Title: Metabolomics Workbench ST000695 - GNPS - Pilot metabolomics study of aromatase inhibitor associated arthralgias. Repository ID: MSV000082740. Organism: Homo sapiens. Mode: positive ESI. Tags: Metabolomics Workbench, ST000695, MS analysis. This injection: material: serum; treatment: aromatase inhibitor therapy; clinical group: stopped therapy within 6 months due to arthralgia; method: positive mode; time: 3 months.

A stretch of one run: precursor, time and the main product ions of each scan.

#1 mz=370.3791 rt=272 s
msms:
- [59.0633, 73]
- [95.0838, 3]
- [227.1274, 3]
- [312.3282, 5]
- [324.3216, 4]
- [325.3279, 34]
- [353.2495, 6]
- [353.3365, 14]
- [370.3828, 100]

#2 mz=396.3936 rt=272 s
msms:
- [59.0632, 100]
- [149.0228, 17]
- [379.2097, 8]
- [396.3955, 40]

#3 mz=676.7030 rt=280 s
msms:
- [303.3048, 5]
- [304.3072, 5]
- [321.3161, 10]
- [322.3195, 9]
- [338.3419, 100]
- [339.3457, 89]

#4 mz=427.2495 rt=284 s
msms:
- [164.9849, 5]
- [178.9996, 11]
- [180.9854, 2]
- [184.0714, 3]
- [194.9971, 5]
- [197.0070, 1]
- [247.0610, 4]
- [247.0751, 8]
- [261.0787, 2]
- [338.3306, 2]
- [410.2709, 10]
- [410.4010, 3]
- [427.2500, 100]

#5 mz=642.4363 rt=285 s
msms:
- [105.0786, 4]
- [119.0869, 21]
- [239.2366, 9]
- [385.2950, 24]
- [453.1302, 11]
- [505.3536, 56]
- [509.1687, 12]
- [512.2013, 8]
- [513.2056, 8]
- [569.2524, 9]
- [621.3093, 8]
- [624.3321, 6]
- [625.3210, 73]
- [625.4075, 100]
- [642.4337, 57]

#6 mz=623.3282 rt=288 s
msms:
- [223.0511, 13]
- [224.0546, 10]
- [271.2061, 6]
- [272.2089, 8]
- [279.1137, 11]
- [280.1187, 13]
- [281.1199, 6]
- [335.1771, 7]
- [336.1807, 11]
- [337.1827, 10]
- [453.1214, 6]
- [454.1251, 19]
- [455.1266, 21]
- [509.1829, 8]
- [510.1873, 53]
- [511.1896, 100]
- [566.2504, 21]
- [567.2512, 80]

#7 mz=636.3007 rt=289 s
msms:
- [223.0495, 7]
- [454.1259, 20]
- [509.1915, 16]
- [522.9518, 5]
- [619.2847, 12]
- [621.3099, 100]

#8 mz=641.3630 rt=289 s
msms:
- [511.1891, 10]
- [512.1915, 14]
- [567.2503, 5]
- [568.2536, 13]
- [623.3128, 10]
- [624.3172, 100]

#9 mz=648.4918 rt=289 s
msms:
- [125.0045, 10]
- [127.0754, 10]
- [184.0717, 100]
- [511.1919, 21]
- [512.2023, 31]
- [631.4289, 46]

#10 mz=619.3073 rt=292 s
msms:
- [619.2800, 45]
- [619.3091, 43]
- [619.3637, 100]
- [619.3937, 25]
- [619.4263, 70]
- [619.4481, 30]
- [619.4847, 10]

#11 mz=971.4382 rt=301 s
msms:
- [351.1040, 6]
- [351.2085, 5]
- [565.2148, 8]
- [565.2587, 16]
- [621.3055, 100]
- [621.3451, 6]
- [622.3006, 25]
- [622.3333, 9]
- [638.3388, 26]
- [639.3405, 27]
- [643.3209, 6]
- [644.2985, 6]
- [659.2637, 8]
- [660.3911, 8]
- [683.2070, 6]
- [683.2328, 15]
- [971.4280, 31]

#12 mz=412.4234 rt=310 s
msms:
- [59.0629, 87]
- [100.1152, 8]
- [151.0279, 6]
- [195.0334, 13]
- [217.0168, 7]
- [232.9842, 14]
- [251.0023, 10]
- [269.0019, 6]
- [293.0006, 19]
- [352.0457, 9]
- [354.3712, 9]
- [377.3765, 9]
- [394.3944, 10]
- [395.2637, 45]
- [395.3452, 8]
- [395.3675, 7]
- [395.3887, 20]
- [412.4274, 100]

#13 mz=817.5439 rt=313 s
msms:
- [163.1114, 7]
- [179.1078, 4]
- [184.0730, 3]
- [219.1753, 17]
- [470.2302, 9]
- [576.2652, 17]
- [614.3261, 3]
- [632.3321, 34]
- [688.3922, 70]
- [697.5211, 5]
- [713.4860, 4]
- [731.4952, 5]
- [744.4581, 18]
- [757.5178, 4]
- [800.5103, 13]
- [817.5412, 100]

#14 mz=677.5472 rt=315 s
msms:
- [184.0737, 32]
- [185.0766, 11]
- [186.0783, 4]
- [677.5478, 100]

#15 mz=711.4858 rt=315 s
msms:
- [59.0623, 77]
- [195.0330, 25]
- [514.4518, 100]
- [638.4523, 45]

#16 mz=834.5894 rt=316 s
msms:
- [184.0718, 3]
- [236.2385, 8]
- [264.2697, 11]
- [474.4649, 7]
- [492.4779, 59]
- [510.4871, 9]
- [654.5255, 3]
- [697.5408, 3]
- [698.5305, 4]
- [772.4488, 5]
- [774.5106, 20]
- [776.5080, 3]
- [816.5765, 57]
- [834.5876, 100]

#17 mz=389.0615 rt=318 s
msms:
- [116.9688, 28]
- [134.9787, 4]
- [195.0363, 100]
- [371.0529, 20]
- [389.0627, 7]

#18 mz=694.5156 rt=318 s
msms:
- [184.0704, 1]
- [208.0067, 1]
- [448.7732, 4]
- [458.4203, 15]
- [474.4593, 13]
- [492.4591, 4]
- [492.4796, 4]
- [579.5315, 21]
- [654.4142, 3]
- [664.9551, 2]
- [664.9796, 5]
- [694.5160, 100]

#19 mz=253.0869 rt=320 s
msms:
- [59.0633, 38]
- [116.9683, 59]
- [134.9786, 5]
- [195.0358, 100]
- [253.0893, 13]

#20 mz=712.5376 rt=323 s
msms:
- [184.0728, 64]
- [540.4588, 13]
- [540.4775, 16]
- [664.4554, 34]
- [664.4940, 3]
- [701.5225, 7]
- [701.5594, 76]
- [701.6041, 3]
- [712.5445, 100]

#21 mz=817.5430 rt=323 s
msms:
- [217.1572, 15]
- [219.1740, 90]
- [260.1638, 8]
- [346.1763, 22]
- [564.3395, 83]
- [632.3296, 23]
- [688.3901, 31]
- [720.5312, 4]
- [744.4523, 17]
- [782.5041, 31]
- [817.5410, 100]

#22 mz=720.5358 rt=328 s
msms:
- [184.0732, 4]
- [415.1807, 3]
- [500.4797, 10]
- [518.4894, 7]
- [621.3474, 54]
- [680.4084, 2]
- [720.5322, 100]

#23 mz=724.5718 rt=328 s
msms:
- [540.4737, 18]
- [541.4745, 69]
- [664.4664, 12]
- [665.4633, 100]

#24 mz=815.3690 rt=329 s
msms:
- [116.9709, 5]
- [184.0711, 3]
- [195.0356, 63]
- [362.1830, 4]
- [603.0046, 3]
- [609.2711, 5]
- [621.3375, 13]
- [621.3709, 6]
- [673.1116, 3]
- [720.5308, 3]
- [721.0392, 6]
- [723.5430, 3]
- [739.4907, 4]
- [742.4169, 3]
- [797.4894, 6]
- [815.3674, 100]

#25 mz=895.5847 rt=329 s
msms:
- [184.0734, 15]
- [701.5566, 100]
- [895.5804, 22]

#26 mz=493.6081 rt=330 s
msms:
- [59.0615, 12]
- [195.0339, 8]
- [195.0416, 12]
- [251.0457, 8]
- [252.0536, 10]
- [307.1147, 14]
- [308.1044, 20]
- [308.1923, 7]
- [363.1641, 10]
- [364.1789, 48]
- [367.3367, 5]
- [367.3658, 7]
- [419.2539, 14]
- [420.2380, 63]
- [447.3425, 11]
- [448.3442, 10]
- [448.3559, 14]
- [476.2988, 100]

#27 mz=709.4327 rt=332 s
msms:
- [59.0628, 5]
- [259.2109, 1]
- [260.2094, 1]
- [279.1173, 2]
- [338.2811, 1]
- [500.4699, 2]
- [526.5042, 2]
- [568.4435, 2]
- [622.3371, 3]
- [649.4633, 1]
- [650.4464, 2]
- [679.5110, 1]
- [707.1602, 1]
- [709.4327, 100]

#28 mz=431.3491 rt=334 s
msms:
- [116.9690, 18]
- [151.0758, 8]
- [165.0544, 4]
- [165.0919, 13]
- [166.0954, 14]
- [167.0701, 21]
- [167.0994, 5]
- [193.0887, 6]
- [195.0359, 68]
- [207.1012, 5]
- [237.0837, 100]
- [371.2538, 5]
- [413.3480, 7]

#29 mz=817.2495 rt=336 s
msms:
- [59.0627, 10]
- [179.1055, 3]
- [184.0771, 2]
- [219.1740, 20]
- [220.1786, 3]
- [233.1925, 3]
- [234.2028, 2]
- [675.1134, 4]
- [688.3887, 3]
- [708.5272, 7]
- [757.4114, 5]
- [758.3879, 3]
- [758.5511, 2]
- [758.5881, 4]
- [785.5215, 3]
- [799.5247, 3]
- [800.5270, 4]
- [817.2609, 100]

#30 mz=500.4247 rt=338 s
msms:
- [59.0525, 1]
- [98.1037, 1]
- [101.0647, 2]
- [156.1440, 2]
- [175.1372, 2]
- [216.1629, 5]
- [306.2802, 2]
- [325.3076, 12]
- [339.2644, 1]
- [374.9789, 6]
- [440.4102, 1]
- [465.3877, 1]
- [483.3287, 1]
- [483.3536, 8]
- [500.4291, 100]

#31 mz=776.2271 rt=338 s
msms:
- [184.0728, 56]
- [185.0754, 7]
- [223.0624, 8]
- [281.0495, 14]
- [297.0809, 8]
- [341.0168, 14]
- [355.0707, 40]
- [371.1020, 40]
- [415.0292, 5]
- [429.0869, 30]
- [445.1218, 19]
- [503.1071, 12]
- [519.1353, 9]
- [593.4633, 5]
- [717.4293, 5]
- [717.4639, 6]
- [741.2008, 15]
- [776.2295, 100]

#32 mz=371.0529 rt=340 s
msms:
- [59.0616, 28]
- [116.9682, 49]
- [195.0342, 93]
- [268.9474, 6]
- [293.0045, 15]
- [310.9769, 8]
- [311.0146, 5]
- [328.9976, 5]
- [329.0159, 9]
- [371.0537, 100]

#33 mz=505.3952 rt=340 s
msms:
- [59.0624, 28]
- [59.0684, 6]
- [195.0369, 6]
- [429.3606, 13]
- [505.3969, 100]

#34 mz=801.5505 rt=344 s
msms:
- [203.1429, 6]
- [219.1738, 100]
- [728.4603, 7]
- [784.5221, 35]
- [801.5461, 51]

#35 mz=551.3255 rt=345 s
msms:
- [251.0511, 6]
- [327.0788, 32]
- [383.1415, 37]
- [439.2063, 74]
- [495.2673, 61]
- [551.3241, 100]

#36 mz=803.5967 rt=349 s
msms:
- [219.1748, 100]
- [220.1781, 75]
- [221.1808, 16]
- [786.5287, 28]

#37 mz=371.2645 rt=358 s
msms:
- [116.9665, 8]
- [162.9484, 39]
- [180.9540, 11]
- [195.0336, 2]
- [264.2656, 25]
- [329.0023, 2]
- [354.3723, 9]
- [362.2561, 49]
- [366.2273, 2]
- [371.2653, 100]

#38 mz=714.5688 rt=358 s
msms:
- [184.0728, 27]
- [542.4921, 28]
- [573.4747, 9]
- [666.4590, 5]
- [666.4807, 13]
- [703.5681, 100]

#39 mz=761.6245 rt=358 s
msms:
- [184.0732, 26]
- [703.5724, 100]
- [761.6216, 12]

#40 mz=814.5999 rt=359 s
msms:
- [184.0732, 13]
- [756.5505, 100]
- [814.6005, 16]

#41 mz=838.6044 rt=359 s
msms:
- [184.0736, 11]
- [780.5508, 100]
- [838.6036, 17]

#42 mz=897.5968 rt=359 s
msms:
- [184.0736, 18]
- [703.5733, 100]
- [897.5983, 18]

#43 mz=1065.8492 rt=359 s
msms:
- [184.0720, 14]
- [666.4677, 13]
- [703.5737, 100]
- [704.5576, 4]
- [704.5830, 8]
- [725.5534, 57]
- [1065.8472, 49]

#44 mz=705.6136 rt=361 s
msms:
- [184.0741, 100]
- [185.0771, 32]
- [186.0780, 13]

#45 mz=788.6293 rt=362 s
msms:
- [184.0736, 22]
- [603.5309, 1]
- [647.4994, 10]
- [730.5335, 9]
- [770.6160, 1]
- [780.5494, 2]
- [788.6204, 100]

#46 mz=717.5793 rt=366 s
msms:
- [184.0727, 28]
- [185.0813, 2]
- [519.4923, 11]
- [537.5035, 3]
- [666.4974, 2]
- [699.5549, 9]
- [699.5797, 5]
- [717.5781, 100]

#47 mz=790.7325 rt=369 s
msms:
- [184.0737, 100]
- [369.3517, 89]
- [404.3892, 34]
- [607.4649, 8]
- [649.5179, 10]
- [731.4633, 8]
- [782.5620, 4]
- [783.5723, 4]

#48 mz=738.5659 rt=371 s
msms:
- [184.0731, 24]
- [313.2724, 9]
- [542.5027, 5]
- [597.4865, 100]
- [666.4762, 12]
- [679.4619, 18]
- [703.4883, 6]
- [703.5760, 7]
- [721.5463, 9]
- [725.5601, 38]

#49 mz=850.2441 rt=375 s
msms:
- [184.0737, 3]
- [223.0609, 4]
- [267.0001, 4]
- [281.0525, 7]
- [297.0825, 3]
- [299.0619, 4]
- [341.0159, 8]
- [355.0686, 40]
- [359.0290, 4]
- [371.1017, 30]
- [429.0863, 17]
- [445.1196, 19]
- [503.1085, 6]
- [519.1398, 6]
- [577.1306, 4]
- [806.5554, 2]
- [815.2169, 16]
- [850.2512, 100]

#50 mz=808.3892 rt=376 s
msms:
- [184.0737, 100]
- [185.0765, 23]
- [186.0775, 7]

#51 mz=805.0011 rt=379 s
msms:
- [146.9825, 5]
- [184.0729, 84]
- [185.0759, 13]
- [186.0766, 5]
- [599.4998, 8]
- [621.4826, 96]
- [745.4780, 81]
- [759.5707, 5]
- [782.5661, 59]
- [783.5716, 100]
- [784.5735, 81]
- [785.5734, 33]
- [786.5754, 6]

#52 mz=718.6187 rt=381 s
msms:
- [184.0733, 100]
- [185.0761, 19]

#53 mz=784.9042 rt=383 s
msms:
- [184.0730, 100]
- [185.0763, 45]
- [186.0777, 18]
- [782.0549, 7]

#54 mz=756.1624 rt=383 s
msms:
- [125.0039, 6]
- [184.0732, 100]
- [185.0740, 9]

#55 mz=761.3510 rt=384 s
msms:
- [184.0736, 100]
- [185.0767, 33]
- [186.0772, 19]

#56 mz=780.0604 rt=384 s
msms:
- [184.0738, 48]
- [185.0764, 5]
- [758.5670, 73]
- [759.5702, 100]
- [760.5727, 42]

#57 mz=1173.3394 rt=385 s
msms:
- [184.0723, 13]
- [758.5651, 48]
- [759.5674, 11]
- [780.5447, 9]
- [781.5349, 4]
- [782.5673, 100]
- [783.5664, 11]
- [804.5397, 10]
- [805.5466, 9]
- [806.5662, 37]
- [808.5928, 5]
- [1173.3331, 15]

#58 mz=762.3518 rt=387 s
msms:
- [124.9999, 4]
- [184.0731, 100]
- [185.0762, 42]
- [186.0775, 40]
- [187.0811, 8]
- [758.5687, 5]

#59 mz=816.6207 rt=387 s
msms:
- [184.0736, 13]
- [758.5673, 100]
- [816.6161, 17]

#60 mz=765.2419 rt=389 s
msms:
- [184.0729, 40]
- [579.5305, 29]
- [580.5351, 32]
- [623.5029, 60]
- [624.5042, 100]
- [636.9101, 4]
- [754.5694, 47]
- [758.5598, 24]
- [758.6096, 5]
